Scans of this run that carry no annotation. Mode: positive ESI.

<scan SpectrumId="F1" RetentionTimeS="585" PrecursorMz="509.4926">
<Mz>226.2169 227.2252 244.2276 245.2293 254.2477 255.2477 271.2758 272.2613 273.2607 282.2781 284.2926</Mz>
<intensity>999 164 449 50 531 77 34 150 31 94 34</intensity>
</scan>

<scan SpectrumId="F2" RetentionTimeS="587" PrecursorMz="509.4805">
<Mz>157.0887 226.2157 227.2210 244.2265 245.2302 253.2650 254.2475 255.2497 267.1383 271.2790 272.2561 273.2650 281.2978 282.2813 283.2810 285.3016 300.2881 309.2909</Mz>
<intensity>37 999 176 577 97 37 907 318 38 99 335 76 32 179 54 35 34 35</intensity>
</scan>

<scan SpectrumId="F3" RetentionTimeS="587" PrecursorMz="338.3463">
<Mz>107.0847 135.1190 163.9916 165.0875 171.1487 233.0126 234.2029 235.0627 248.2807 251.1880 256.2591 267.8556 321.3236 336.2524</Mz>
<intensity>647 999 182 545 693 204 500 818 182 534 738 204 386 556</intensity>
</scan>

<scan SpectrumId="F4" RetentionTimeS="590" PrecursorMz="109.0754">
<Mz>108.9441 109.0757</Mz>
<intensity>135 999</intensity>
</scan>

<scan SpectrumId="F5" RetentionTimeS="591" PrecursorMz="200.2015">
<Mz>163.1361 200.2016</Mz>
<intensity>55 999</intensity>
</scan>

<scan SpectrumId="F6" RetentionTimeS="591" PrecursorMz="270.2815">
<Mz>193.1248 195.1708 210.1104 251.1623 262.2868 270.2784</Mz>
<intensity>72 73 65 102 28 999</intensity>
</scan>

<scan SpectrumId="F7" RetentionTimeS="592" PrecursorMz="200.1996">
<Mz>160.0847 200.2018</Mz>
<intensity>119 999</intensity>
</scan>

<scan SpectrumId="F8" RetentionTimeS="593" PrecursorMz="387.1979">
<Mz>195.1212 211.0849 223.0577 253.0540 297.1729 311.2478 323.2630 327.0194 329.2037 341.1894 369.1180 385.2817 387.2008</Mz>
<intensity>142 246 96 107 160 88 123 110 208 131 93 150 999</intensity>
</scan>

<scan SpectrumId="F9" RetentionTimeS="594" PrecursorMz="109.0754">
<Mz>80.9370 98.9466 109.0741</Mz>
<intensity>74 191 999</intensity>
</scan>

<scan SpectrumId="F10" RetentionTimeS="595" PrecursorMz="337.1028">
<Mz>111.0801 288.9682 337.1021</Mz>
<intensity>135 78 999</intensity>
</scan>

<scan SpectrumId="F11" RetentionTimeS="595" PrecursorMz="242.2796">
<Mz>85.1031 167.1444 171.0934 242.2822</Mz>
<intensity>137 187 241 999</intensity>
</scan>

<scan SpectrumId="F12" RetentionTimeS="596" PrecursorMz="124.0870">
<Mz>83.0603 105.9536 107.0634 124.0855</Mz>
<intensity>8 21 9 999</intensity>
</scan>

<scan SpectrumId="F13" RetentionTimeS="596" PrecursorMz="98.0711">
<Mz>80.9370 98.0732</Mz>
<intensity>227 999</intensity>
</scan>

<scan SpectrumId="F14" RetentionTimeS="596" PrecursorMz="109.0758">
<Mz>80.9398 98.9501 109.0737</Mz>
<intensity>170 648 999</intensity>
</scan>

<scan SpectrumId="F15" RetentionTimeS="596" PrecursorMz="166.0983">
<Mz>107.0577 121.9623 124.0881 148.0865</Mz>
<intensity>166 173 999 128</intensity>
</scan>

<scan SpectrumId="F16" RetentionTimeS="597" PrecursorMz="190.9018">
<Mz>121.9612 123.9562 132.0587 144.9837 146.9799 148.9569 149.9278 166.9643 181.0054 190.9018</Mz>
<intensity>153 54 91 272 272 254 276 999 476 203</intensity>
</scan>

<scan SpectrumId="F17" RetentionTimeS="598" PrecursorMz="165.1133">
<Mz>119.9803 120.9705 121.0397 124.0845 124.9574 133.9735 148.0840 149.0770 165.1157</Mz>
<intensity>279 166 44 255 218 210 190 320 999</intensity>
</scan>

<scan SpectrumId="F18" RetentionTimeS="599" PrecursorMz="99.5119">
<Mz>88.9968 92.9498 98.0080</Mz>
<intensity>999 972 648</intensity>
</scan>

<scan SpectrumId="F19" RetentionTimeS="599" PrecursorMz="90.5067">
<Mz>79.0166 81.9325 83.9356 87.0069 88.0008</Mz>
<intensity>588 319 269 999 487</intensity>
</scan>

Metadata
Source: Homo sapiens
Mass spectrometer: maXis
Preparation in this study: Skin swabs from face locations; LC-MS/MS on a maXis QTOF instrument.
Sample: material: facial skin swab; treatment: Colgate facial cleanser; time: day 14, 24 hours after use
Study: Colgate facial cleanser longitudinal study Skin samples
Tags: Facial cleanser, skin, temporal
MassIVE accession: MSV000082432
